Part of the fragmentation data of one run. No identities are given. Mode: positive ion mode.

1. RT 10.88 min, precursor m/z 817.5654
[184.0735,999]
[185.0794,45]
[806.5659,49]
[807.5702,41]
[813.5416,180]
[814.5502,211]
[815.5539,51]
[817.5740,112]

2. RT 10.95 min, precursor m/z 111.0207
[79.0023,102]
[88.0047,999]
[97.0100,724]
[97.1201,53]
[98.0109,151]
[100.0252,84]
[106.0133,240]
[108.9757,49]
[109.0202,386]

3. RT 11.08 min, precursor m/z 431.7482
[124.9995,613]
[140.9868,297]
[154.9950,272]
[163.0132,285]
[166.9855,367]
[174.9935,209]
[181.0230,240]
[184.0732,999]
[188.0121,373]
[189.0095,240]
[194.9948,379]
[198.9895,341]
[200.9976,278]
[209.0163,316]
[211.0099,291]
[217.0475,247]
[229.0005,272]
[239.2363,266]
[251.1393,247]
[272.9893,297]
[284.2355,221]
[285.0811,253]
[382.1725,379]
[383.1701,278]
[385.1629,367]
[387.1529,209]
[390.2109,221]
[431.7516,278]

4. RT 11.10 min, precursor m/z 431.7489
[86.0969,754]
[95.9357,343]
[125.0002,470]
[143.0017,598]
[159.0116,598]
[163.0157,911]
[166.9972,372]
[167.0144,362]
[168.9939,607]
[169.0166,539]
[179.0029,353]
[184.0710,999]
[184.9850,509]
[185.0064,519]
[189.0041,362]
[189.0228,372]
[191.0413,392]
[203.0310,460]
[205.0126,372]
[209.0131,382]
[217.0319,372]
[237.0381,558]
[287.0911,441]
[364.6960,353]
[370.7515,372]
[382.1654,500]
[386.1639,450]
[419.2648,685]

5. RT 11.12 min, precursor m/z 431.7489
[86.0955,244]
[163.0146,161]
[163.1021,154]
[166.0606,192]
[170.9990,139]
[179.0370,214]
[182.9881,135]
[184.0701,999]
[185.0092,259]
[190.9869,131]
[191.0054,184]
[191.0404,139]
[193.0332,143]
[201.0053,267]
[205.0125,233]
[207.0170,131]
[211.0093,199]
[211.0417,233]
[213.0155,207]
[237.0385,210]
[275.0534,210]
[278.0841,154]
[382.1780,346]
[384.1676,146]
[385.1673,214]
[429.3156,184]
[429.7537,139]
[431.7465,165]

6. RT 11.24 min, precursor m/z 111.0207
[78.9995,203]
[83.9990,268]
[88.0043,999]
[88.0232,127]
[97.0102,553]
[100.0141,206]
[100.0668,48]
[107.9320,55]
[107.9886,72]

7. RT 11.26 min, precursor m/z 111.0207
[78.9969,84]
[83.9981,226]
[88.0053,999]
[91.9913,206]
[97.0118,438]
[100.0102,354]
[109.0157,406]
[111.0196,213]

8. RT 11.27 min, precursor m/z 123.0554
[122.0735,36]
[122.0979,64]
[123.0549,999]
[123.0892,19]

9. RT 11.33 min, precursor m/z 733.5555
[184.0741,999]
[185.0767,57]
[730.5340,84]
[733.5566,174]

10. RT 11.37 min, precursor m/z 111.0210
[79.0007,451]
[79.9963,81]
[88.0060,841]
[92.9465,141]
[97.0110,999]
[98.0077,179]
[100.0133,548]
[101.0106,76]
[106.0150,255]
[107.0178,168]
[111.0197,179]

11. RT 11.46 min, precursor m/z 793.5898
[125.0006,47]
[184.0735,999]
[185.0765,73]
[649.5208,43]
[789.5463,47]
[790.5511,80]
[793.5931,117]

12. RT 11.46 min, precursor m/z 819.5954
[184.0735,999]
[185.0765,109]
[815.5649,91]
[816.5671,165]
[817.5751,80]
[819.5970,71]

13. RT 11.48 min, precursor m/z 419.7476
[86.0972,337]
[95.0859,375]
[124.9977,774]
[154.9968,325]
[155.9950,712]
[162.9831,325]
[163.0157,874]
[167.0030,337]
[168.9747,437]
[169.0067,475]
[176.9699,412]
[181.0300,312]
[184.0736,999]
[187.8972,362]
[193.0177,337]
[196.0450,400]
[199.0255,312]
[205.0141,537]
[207.0573,450]
[221.0490,325]
[233.0887,350]
[239.2449,437]
[251.0387,387]
[261.1143,325]
[358.9811,524]
[361.1690,662]
[394.2156,387]
[419.7461,362]

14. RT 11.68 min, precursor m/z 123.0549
[108.7192,41]
[123.0545,999]

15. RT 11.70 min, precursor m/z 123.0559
[78.0318,81]
[80.0262,104]
[80.0494,71]
[123.0572,999]

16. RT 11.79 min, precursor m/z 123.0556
[78.0332,99]
[111.0102,99]
[123.0548,999]

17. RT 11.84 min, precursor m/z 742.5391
[149.1284,41]
[184.0741,532]
[185.0776,53]
[263.2386,69]
[313.2748,70]
[599.4507,42]
[599.5048,265]
[600.5070,85]
[601.5206,999]
[602.5223,371]
[603.5361,42]
[739.5209,73]
[740.5186,205]
[742.5446,530]

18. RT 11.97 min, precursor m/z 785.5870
[146.9822,85]
[184.0739,999]
[185.0770,61]
[598.4904,60]
[722.4836,52]
[781.5566,237]
[782.5644,347]
[783.5687,127]
[785.5884,64]

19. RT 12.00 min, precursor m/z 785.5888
[146.9824,65]
[184.0738,999]
[185.0767,71]
[598.4871,52]
[722.4797,43]
[781.5552,161]
[782.5646,237]
[783.5640,78]
[785.5857,82]

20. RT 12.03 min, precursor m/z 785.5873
[146.9821,53]
[184.0735,999]
[185.0766,60]
[781.5536,134]
[782.5630,183]
[783.5688,61]
[785.5873,130]

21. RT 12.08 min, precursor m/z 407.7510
[84.0867,242]
[86.0976,212]
[119.0915,250]
[125.0051,189]
[140.9946,212]
[151.0079,220]
[152.9746,280]
[155.0013,250]
[157.0132,220]
[163.0152,643]
[179.0105,318]
[181.0210,371]
[184.0766,620]
[200.9945,265]
[212.9373,265]
[213.0238,220]
[224.0017,318]
[225.0378,235]
[239.0596,212]
[249.0506,272]
[259.9957,197]
[266.0894,235]
[334.1220,227]
[334.1653,220]
[336.1341,204]
[337.1606,999]
[339.1695,802]
[407.7481,651]

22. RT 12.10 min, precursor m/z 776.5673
[86.0970,186]
[146.9828,999]
[184.0743,823]
[185.0747,46]
[239.2383,46]
[465.2346,48]
[575.5052,310]
[576.5067,148]
[597.4887,857]
[598.4935,222]
[635.5385,65]
[721.4797,811]
[722.4832,253]
[758.5726,56]
[773.5365,48]
[774.5689,70]
[776.5737,162]

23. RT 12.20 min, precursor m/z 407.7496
[86.0974,172]
[125.0036,290]
[138.9691,236]
[145.0190,134]
[155.0056,177]
[165.0187,333]
[166.0615,204]
[168.0314,172]
[169.0427,156]
[170.9889,134]
[181.0135,156]
[181.0303,145]
[183.0294,215]
[184.0686,376]
[185.0130,150]
[189.0028,231]
[193.0453,134]
[199.9438,204]
[209.9319,140]
[215.0204,150]
[222.0159,150]
[257.0883,204]
[258.0119,166]
[313.9810,129]
[337.1366,161]
[337.1699,999]
[338.1660,269]
[405.1861,140]

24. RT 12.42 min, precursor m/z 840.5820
[184.0738,999]
[185.0753,90]
[186.0766,86]
[341.3067,53]
[651.5359,262]
[652.5356,184]
[653.5270,60]
[657.5241,61]
[781.5104,160]
[782.5172,135]
[784.5878,67]
[836.5396,50]
[836.6118,207]
[837.5470,102]
[837.6080,119]
[838.5479,64]
[840.5811,451]

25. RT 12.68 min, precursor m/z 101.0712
[89.0046,125]
[101.0704,999]

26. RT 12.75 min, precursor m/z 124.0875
[107.0609,44]
[124.0872,999]

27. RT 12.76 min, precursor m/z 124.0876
[120.9583,49]
[124.0868,999]

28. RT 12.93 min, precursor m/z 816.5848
[86.0962,41]
[120.9675,41]
[146.9816,55]
[164.0079,107]
[184.0739,999]
[185.0757,149]
[186.0791,56]
[611.5385,50]
[633.5192,83]
[651.5309,53]
[673.5178,107]
[674.5244,46]
[757.5145,240]
[758.5154,97]
[771.4907,65]
[812.6105,141]
[813.6147,94]
[813.6819,104]
[814.5352,272]
[814.6893,44]
[816.5876,407]

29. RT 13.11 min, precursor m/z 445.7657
[86.0968,999]
[143.0805,396]
[154.9787,396]
[155.0938,519]
[163.0096,452]
[167.0103,688]
[172.9763,349]
[184.0746,895]
[185.0119,368]
[189.0092,811]
[191.0071,396]
[195.0244,443]
[197.0120,424]
[199.0230,377]
[206.0385,320]
[207.0691,368]
[210.0282,358]
[211.0349,349]
[215.0163,386]
[216.0215,603]
[219.0178,650]
[229.0442,349]
[251.0089,641]
[271.1078,396]
[339.1922,509]
[382.1724,575]
[443.2961,452]
[443.8229,339]

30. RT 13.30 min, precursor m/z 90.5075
[78.9995,391]
[87.0037,100]
[88.0048,999]
[89.0026,203]

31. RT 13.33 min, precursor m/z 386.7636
[86.0966,69]
[125.0023,47]
[163.0136,199]
[181.0302,62]
[295.1957,455]
[296.2023,48]
[313.2044,999]
[314.2085,244]
[331.2170,689]
[332.2220,185]
[349.2281,61]
[386.7650,319]

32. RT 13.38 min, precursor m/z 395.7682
[86.0975,999]
[125.0008,481]
[155.0093,443]
[158.9644,320]
[161.0057,368]
[173.0201,339]
[174.9923,556]
[200.0318,434]
[201.1287,349]
[226.0583,368]
[242.0608,641]
[255.9999,519]
[309.1590,330]
[313.1729,584]
[313.2075,565]
[319.1983,942]
[331.1776,443]
[331.2148,744]
[335.1600,349]
[337.0963,339]
[337.2040,556]
[339.2270,801]
[347.1835,386]
[351.1864,320]
[355.6719,377]
[375.2549,330]
[387.7780,792]
[389.2712,415]

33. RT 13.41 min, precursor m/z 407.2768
[86.0968,117]
[124.9999,78]
[163.0151,96]
[180.9591,48]
[181.0253,43]
[184.0719,45]
[295.1936,579]
[296.1997,106]
[313.2057,999]
[314.2080,137]
[331.2152,809]
[332.2218,178]
[337.2041,73]
[349.2257,56]
[386.7616,470]
[387.2664,222]
[387.7644,54]
[395.7669,434]
[396.2729,116]
[396.7719,55]
[404.7774,103]
[405.2809,54]

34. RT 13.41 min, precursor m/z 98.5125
[77.9992,189]
[79.0006,168]
[82.9990,90]
[84.0173,58]
[86.0069,134]
[87.0049,999]
[88.0047,212]
[92.0897,48]
[95.0129,131]
[95.9925,72]
[96.0091,196]
[97.0113,524]

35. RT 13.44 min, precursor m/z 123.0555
[88.0241,61]
[99.9484,197]
[113.9639,999]
[123.0565,869]

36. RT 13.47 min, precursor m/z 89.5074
[77.9986,185]
[82.9974,47]
[86.0073,74]
[87.0045,999]
[88.0050,43]

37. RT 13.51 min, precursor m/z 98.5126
[78.0012,128]
[82.0005,41]
[86.0072,111]
[87.0051,999]
[90.9483,42]
[96.0096,607]
[97.0032,83]

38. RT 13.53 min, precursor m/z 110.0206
[77.9994,315]
[82.9977,95]
[86.0070,51]
[87.0044,999]
[90.0100,43]
[96.0097,213]
[98.0143,68]
[99.0141,395]
[99.9495,71]

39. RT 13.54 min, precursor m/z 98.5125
[77.9994,292]
[82.9976,82]
[86.0074,48]
[87.0050,999]
[88.0033,50]
[90.9496,43]
[96.0091,382]
[97.0092,97]

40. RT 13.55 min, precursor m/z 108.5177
[77.9995,406]
[82.9978,75]
[86.0063,137]
[87.0048,999]
[96.0099,269]
[99.0146,40]
[99.9486,85]

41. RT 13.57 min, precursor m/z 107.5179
[77.0017,941]
[84.0114,360]
[86.0070,999]
[88.9513,290]
[93.0222,941]
[95.0125,337]
[97.0010,337]
[97.9508,337]
[103.9761,174]
[105.0332,441]

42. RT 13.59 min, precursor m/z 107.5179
[77.9964,460]
[85.8812,145]
[86.0069,999]
[86.0499,289]
[88.0267,631]
[88.9438,355]
[89.0391,342]
[89.9127,381]
[93.0192,421]
[95.0115,263]
[97.9501,342]
[98.0092,184]
[106.0105,473]

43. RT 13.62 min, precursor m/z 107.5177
[74.9148,92]
[78.0110,136]
[79.0224,145]
[84.9587,97]
[86.0074,999]
[95.0107,114]
[96.0099,167]
[97.9561,282]
[98.1172,66]

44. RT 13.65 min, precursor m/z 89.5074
[77.9995,257]
[82.9971,67]
[86.0074,94]
[87.0046,999]

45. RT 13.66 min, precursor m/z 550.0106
[113.9652,117]
[115.9599,301]
[133.9715,217]
[250.9094,44]
[299.9403,47]
[319.9367,50]
[336.9352,42]
[390.8659,43]
[401.7767,40]
[431.9031,40]
[433.9463,43]
[468.8654,57]
[470.9893,43]
[474.1067,42]
[506.9566,42]
[515.5004,43]
[524.6888,49]
[525.9976,43]
[526.4557,60]
[526.9939,999]
[527.4987,167]
[538.4952,97]

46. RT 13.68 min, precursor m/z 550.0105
[115.9581,331]
[133.9677,66]
[218.9117,42]
[341.9533,45]
[369.3435,43]
[470.9818,65]
[517.5439,51]
[517.9814,45]
[518.4827,46]
[526.9902,999]
[527.4969,200]
[527.9904,70]
[528.5313,42]
[538.4981,125]

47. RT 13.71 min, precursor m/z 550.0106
[115.9589,131]
[133.9705,85]
[151.9821,42]
[235.8542,48]
[250.9123,42]
[306.8148,57]
[307.8818,41]
[381.9093,46]
[486.8868,41]
[518.2522,52]
[525.9967,89]
[526.9926,999]
[527.4951,179]
[527.9855,77]
[538.5038,110]

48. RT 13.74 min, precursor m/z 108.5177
[77.0013,41]
[77.9994,307]
[86.0067,224]
[87.0045,999]
[90.9464,44]
[95.0128,81]
[96.0098,174]
[99.9484,78]

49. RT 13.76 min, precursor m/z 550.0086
[74.9350,59]
[115.9607,457]
[119.9613,51]
[133.9679,126]
[151.9829,131]
[247.9272,63]
[298.8494,66]
[321.9327,114]
[368.9639,76]
[372.9434,51]
[380.0069,49]
[441.9264,51]
[461.8434,52]
[464.3485,62]
[466.1638,54]
[470.9897,96]
[476.8726,72]
[504.6623,59]
[509.8593,51]
[515.4769,62]
[517.9979,80]
[525.9960,59]
[526.4986,84]
[526.9904,999]
[527.4926,250]
[527.9899,107]
[536.9908,59]
[538.4998,152]

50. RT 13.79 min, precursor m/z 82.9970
[78.0008,999]
[79.0175,736]
[81.0143,355]
[82.9998,381]

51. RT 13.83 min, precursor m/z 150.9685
[90.9490,103]
[103.9577,78]
[110.9744,301]
[111.9682,95]
[113.0379,103]
[113.9672,165]
[116.9630,83]
[122.9864,169]
[123.1000,45]
[126.9722,173]
[128.9848,314]
[129.9746,124]
[130.0109,120]
[131.9543,99]
[131.9726,99]
[131.9891,120]
[132.9666,107]
[134.0889,153]
[140.9516,999]
[141.9506,351]
[146.0338,99]
[146.9975,132]
[150.9670,132]

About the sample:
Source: Mus musculus
Acquired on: Bruker impact HD (Q-TOF)
Study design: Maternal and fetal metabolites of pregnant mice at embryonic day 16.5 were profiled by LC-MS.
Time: embryonic day 16.5
Data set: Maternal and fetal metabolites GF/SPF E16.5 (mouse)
